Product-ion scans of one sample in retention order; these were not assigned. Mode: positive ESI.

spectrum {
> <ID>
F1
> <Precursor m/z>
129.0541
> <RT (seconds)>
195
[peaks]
92.943|14
110.953|20
129.053|100
}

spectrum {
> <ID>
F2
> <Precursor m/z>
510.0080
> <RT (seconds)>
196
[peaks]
293.324|27
296.839|24
372.350|36
421.867|23
446.855|27
450.982|24
453.959|23
462.378|24
498.492|100
507.495|49
}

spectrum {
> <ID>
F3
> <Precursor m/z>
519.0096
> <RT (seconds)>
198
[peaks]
175.992|27
313.854|25
432.317|27
442.517|41
498.488|100
499.498|23
507.498|77
508.483|21
510.003|30
516.515|32
}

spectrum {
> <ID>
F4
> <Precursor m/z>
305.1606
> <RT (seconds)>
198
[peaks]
134.973|7
176.026|7
243.211|12
266.909|8
286.848|5
287.006|7
290.073|3
290.104|2
303.183|6
305.162|100
}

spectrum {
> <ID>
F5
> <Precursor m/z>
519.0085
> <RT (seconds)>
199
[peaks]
202.944|14
271.027|16
349.076|19
350.859|15
399.891|14
454.922|23
480.496|15
498.499|34
507.492|100
511.998|15
}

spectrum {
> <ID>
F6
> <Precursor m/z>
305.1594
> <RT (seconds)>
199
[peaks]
89.057|13
207.000|12
233.073|10
235.895|10
247.135|12
250.910|13
260.912|13
291.945|12
303.143|9
305.155|100
}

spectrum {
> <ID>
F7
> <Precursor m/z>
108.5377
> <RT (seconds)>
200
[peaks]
81.522|31
88.046|12
90.523|32
97.514|63
98.515|100
99.533|51
}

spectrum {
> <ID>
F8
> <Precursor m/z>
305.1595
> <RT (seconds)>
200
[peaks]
111.042|19
211.069|16
212.080|12
269.192|5
271.133|9
276.872|12
303.216|6
305.157|100
}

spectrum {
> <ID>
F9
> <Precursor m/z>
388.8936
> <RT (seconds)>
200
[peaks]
194.892|63
273.914|75
285.099|68
287.961|62
316.863|100
330.394|91
343.992|75
352.872|98
385.391|81
388.899|71
}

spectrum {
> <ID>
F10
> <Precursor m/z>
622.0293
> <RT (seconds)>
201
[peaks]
245.938|10
315.204|11
322.839|15
337.105|11
349.350|13
422.795|16
476.000|10
540.001|11
558.020|25
622.037|100
}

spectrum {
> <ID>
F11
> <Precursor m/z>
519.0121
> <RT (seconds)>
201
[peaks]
314.866|41
321.887|29
337.100|27
348.980|45
373.962|26
435.409|33
498.499|42
504.724|26
507.506|100
512.023|23
}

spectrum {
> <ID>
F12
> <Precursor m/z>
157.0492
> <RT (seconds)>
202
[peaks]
118.030|100
142.991|70
146.975|67
147.084|65
}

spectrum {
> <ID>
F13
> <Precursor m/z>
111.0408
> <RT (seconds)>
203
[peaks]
88.023|100
89.021|30
96.010|34
97.028|26
}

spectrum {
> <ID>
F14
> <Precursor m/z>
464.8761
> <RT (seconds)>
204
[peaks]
307.832|36
332.868|49
358.899|48
368.884|45
369.865|63
392.846|49
414.414|43
428.850|74
446.862|87
464.872|100
}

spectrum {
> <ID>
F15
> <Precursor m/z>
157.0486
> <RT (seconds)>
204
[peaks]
85.062|16
133.978|21
135.050|14
152.953|12
157.049|100
}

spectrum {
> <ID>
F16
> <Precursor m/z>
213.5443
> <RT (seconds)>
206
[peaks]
152.043|30
155.920|22
156.013|36
161.049|40
172.085|22
175.018|26
180.010|26
193.028|65
194.025|26
202.034|100
}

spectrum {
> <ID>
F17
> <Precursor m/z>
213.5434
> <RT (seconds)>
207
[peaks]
92.097|30
96.045|28
152.048|67
156.013|33
161.050|74
162.007|37
175.020|29
193.029|56
202.033|100
203.030|32
}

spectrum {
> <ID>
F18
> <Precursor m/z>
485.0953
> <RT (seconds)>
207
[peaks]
155.072|31
173.078|100
311.085|83
350.870|32
351.007|29
385.042|57
403.932|27
434.011|27
434.339|27
464.865|30
}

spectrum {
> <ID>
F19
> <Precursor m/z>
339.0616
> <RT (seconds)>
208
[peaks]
275.865|49
283.861|50
298.879|52
311.084|67
318.906|46
320.904|52
320.924|61
330.056|61
334.019|53
339.064|100
}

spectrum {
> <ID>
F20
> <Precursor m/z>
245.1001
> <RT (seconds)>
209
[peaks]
171.115|7
185.058|2
192.984|8
203.089|10
229.953|10
235.976|9
245.098|100
}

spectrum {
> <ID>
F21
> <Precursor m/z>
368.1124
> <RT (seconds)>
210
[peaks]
211.958|14
266.231|10
309.917|18
312.838|13
321.125|16
330.842|20
331.210|13
338.901|14
350.883|14
368.113|100
}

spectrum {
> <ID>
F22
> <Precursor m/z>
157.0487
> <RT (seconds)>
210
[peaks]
86.954|16
95.973|9
115.967|45
134.942|17
142.988|13
157.049|100
}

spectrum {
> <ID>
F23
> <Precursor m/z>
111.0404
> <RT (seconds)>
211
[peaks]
77.997|28
79.020|34
87.006|73
88.024|100
91.028|36
97.029|58
}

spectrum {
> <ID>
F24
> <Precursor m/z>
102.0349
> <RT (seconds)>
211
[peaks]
84.959|55
88.024|100
88.073|7
91.003|13
}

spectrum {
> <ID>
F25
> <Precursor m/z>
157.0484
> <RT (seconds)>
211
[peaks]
96.995|16
120.981|12
125.988|14
137.971|13
138.115|15
142.983|15
157.050|100
}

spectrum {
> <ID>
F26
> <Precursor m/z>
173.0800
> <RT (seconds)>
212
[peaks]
105.124|3
133.979|9
156.959|17
158.969|4
173.079|100
}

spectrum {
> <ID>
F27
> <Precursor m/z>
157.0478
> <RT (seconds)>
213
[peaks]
91.821|4
133.982|26
157.051|100
}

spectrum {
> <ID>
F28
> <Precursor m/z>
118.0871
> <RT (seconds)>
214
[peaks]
118.033|19
118.087|100
}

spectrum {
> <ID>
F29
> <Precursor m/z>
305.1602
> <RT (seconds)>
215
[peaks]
89.060|94
191.060|50
207.948|45
211.049|40
226.960|100
230.936|82
271.190|37
286.996|50
293.235|65
303.149|35
}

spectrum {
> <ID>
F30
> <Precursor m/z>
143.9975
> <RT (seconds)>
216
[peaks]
83.022|32
84.944|32
84.955|27
88.950|8
120.025|14
138.991|17
143.998|100
}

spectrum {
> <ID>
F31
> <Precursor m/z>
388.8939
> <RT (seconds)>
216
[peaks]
256.893|27
310.910|38
359.982|26
360.259|29
362.876|25
368.878|38
369.872|25
370.876|70
387.242|32
388.893|100
}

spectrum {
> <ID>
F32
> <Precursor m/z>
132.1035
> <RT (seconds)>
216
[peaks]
86.098|16
86.122|21
91.018|21
110.018|18
113.058|6
113.964|22
132.104|100
}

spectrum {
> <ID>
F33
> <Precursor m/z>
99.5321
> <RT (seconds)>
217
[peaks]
97.021|24
98.026|100
}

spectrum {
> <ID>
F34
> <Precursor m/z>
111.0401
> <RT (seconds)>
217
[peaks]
79.020|100
88.022|44
89.029|59
90.010|41
97.029|47
98.010|43
99.018|18
111.039|40
}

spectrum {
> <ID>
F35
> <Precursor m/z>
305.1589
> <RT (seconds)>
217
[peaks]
113.061|15
141.086|18
211.063|16
285.138|11
286.277|11
289.823|10
290.029|14
305.157|100
}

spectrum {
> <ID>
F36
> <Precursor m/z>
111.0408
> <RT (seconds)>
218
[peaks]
97.030|85
109.102|100
}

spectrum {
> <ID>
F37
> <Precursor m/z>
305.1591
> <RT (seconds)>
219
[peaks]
87.054|12
239.097|7
241.952|11
250.910|9
257.037|7
266.906|11
267.902|2
268.939|12
305.157|100
}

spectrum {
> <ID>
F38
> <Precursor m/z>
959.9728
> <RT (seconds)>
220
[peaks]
272.957|61
689.460|66
721.644|100
749.914|58
776.311|52
805.899|67
825.967|65
862.825|73
900.627|70
906.679|53
}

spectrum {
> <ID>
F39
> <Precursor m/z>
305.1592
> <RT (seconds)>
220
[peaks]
115.113|12
191.000|8
194.925|16
223.118|15
246.904|9
257.887|11
285.281|11
288.963|11
289.168|9
305.159|100
}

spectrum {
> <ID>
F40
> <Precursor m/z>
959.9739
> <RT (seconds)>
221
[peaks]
603.652|10
647.697|14
745.774|7
753.205|10
807.605|7
842.211|9
848.266|17
904.648|9
956.803|7
959.961|100
}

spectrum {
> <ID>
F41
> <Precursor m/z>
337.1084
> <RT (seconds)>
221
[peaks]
185.046|53
279.879|53
292.901|63
300.893|48
309.924|86
322.928|86
326.918|100
331.815|54
332.780|38
335.230|52
}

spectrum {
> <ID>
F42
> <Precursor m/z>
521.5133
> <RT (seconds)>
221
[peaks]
217.967|23
250.913|29
308.914|39
419.243|27
489.828|40
498.488|95
507.493|100
509.482|25
511.017|24
519.001|24
}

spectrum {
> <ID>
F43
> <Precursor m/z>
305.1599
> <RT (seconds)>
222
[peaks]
124.016|11
225.053|10
253.915|16
259.238|10
270.911|20
273.992|10
286.285|2
303.181|20
305.159|100
}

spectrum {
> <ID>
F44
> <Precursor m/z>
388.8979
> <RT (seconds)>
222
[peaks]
259.062|39
301.830|35
316.862|42
352.868|42
359.364|27
359.409|35
368.876|30
370.878|100
387.203|26
387.224|47
}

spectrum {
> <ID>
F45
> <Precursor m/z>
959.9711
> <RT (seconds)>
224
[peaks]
451.913|15
581.962|19
695.768|13
746.853|11
749.647|10
809.621|14
898.111|15
902.031|14
914.959|10
959.969|100
}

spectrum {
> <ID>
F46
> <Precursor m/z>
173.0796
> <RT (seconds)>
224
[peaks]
140.065|21
142.984|21
150.987|13
154.970|18
156.962|14
173.077|100
}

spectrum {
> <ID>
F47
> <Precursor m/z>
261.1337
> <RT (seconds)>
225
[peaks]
166.933|13
201.077|8
203.135|5
243.167|5
261.135|100
}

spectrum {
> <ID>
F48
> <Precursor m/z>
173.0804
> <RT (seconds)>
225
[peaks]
122.018|10
149.990|4
167.948|7
173.078|100
}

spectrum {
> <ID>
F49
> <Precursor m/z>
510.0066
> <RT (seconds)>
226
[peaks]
229.927|31
303.847|26
407.818|23
425.192|26
488.825|29
498.492|100
498.653|32
504.090|29
507.501|77
507.995|71
}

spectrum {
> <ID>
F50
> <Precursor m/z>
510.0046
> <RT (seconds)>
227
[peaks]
348.897|18
385.794|21
394.870|20
408.110|21
413.948|24
442.478|19
494.822|20
498.492|37
507.499|100
508.019|18
}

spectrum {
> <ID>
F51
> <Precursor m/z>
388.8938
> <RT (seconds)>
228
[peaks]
203.060|30
229.936|34
242.901|45
273.884|35
292.911|32
316.852|29
338.885|32
359.247|51
371.193|28
388.897|100
}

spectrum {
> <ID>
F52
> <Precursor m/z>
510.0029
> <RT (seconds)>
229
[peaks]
188.099|19
255.951|18
359.849|19
359.985|19
384.821|20
395.988|21
436.312|18
491.048|19
507.497|100
508.002|29
}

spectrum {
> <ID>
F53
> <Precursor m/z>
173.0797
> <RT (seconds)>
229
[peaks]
131.930|7
154.984|7
156.979|8
167.956|3
173.079|100
}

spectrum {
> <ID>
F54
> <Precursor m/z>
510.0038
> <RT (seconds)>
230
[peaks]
227.928|13
229.924|14
249.931|14
354.156|13
421.898|15
429.988|15
465.902|21
490.010|16
498.498|19
507.493|100
}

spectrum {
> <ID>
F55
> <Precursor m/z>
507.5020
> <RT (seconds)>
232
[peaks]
146.011|15
321.380|19
329.880|19
331.009|18
360.859|24
433.946|26
440.493|18
453.803|26
498.485|57
507.503|100
}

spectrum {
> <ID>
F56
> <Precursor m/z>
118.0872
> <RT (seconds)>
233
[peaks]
113.537|4
118.088|100
}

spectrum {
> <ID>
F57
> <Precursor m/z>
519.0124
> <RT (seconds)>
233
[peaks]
413.237|24
424.474|26
439.804|37
452.006|33
498.492|98
503.151|26
507.507|100
508.005|28
508.496|26
510.009|48
}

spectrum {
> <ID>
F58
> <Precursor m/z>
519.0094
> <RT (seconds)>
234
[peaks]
303.313|16
366.907|16
392.280|15
451.506|15
489.474|17
498.994|17
507.504|100
507.991|16
516.507|15
517.013|26
}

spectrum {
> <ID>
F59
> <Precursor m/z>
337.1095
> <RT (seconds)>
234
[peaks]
181.973|65
224.877|50
230.896|67
261.883|90
291.111|51
292.056|57
299.198|63
306.908|63
318.985|54
325.887|100
}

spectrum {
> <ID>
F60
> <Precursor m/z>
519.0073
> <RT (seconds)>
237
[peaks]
105.908|23
225.932|22
425.831|22
450.975|24
451.992|22
458.794|24
464.902|24
498.495|84
507.496|100
508.996|23
}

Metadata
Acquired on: maXis
Sample: method: C18 reverse phase, ESI positive, maXis; run type: pooled QC
Title: Shiseido skin samples
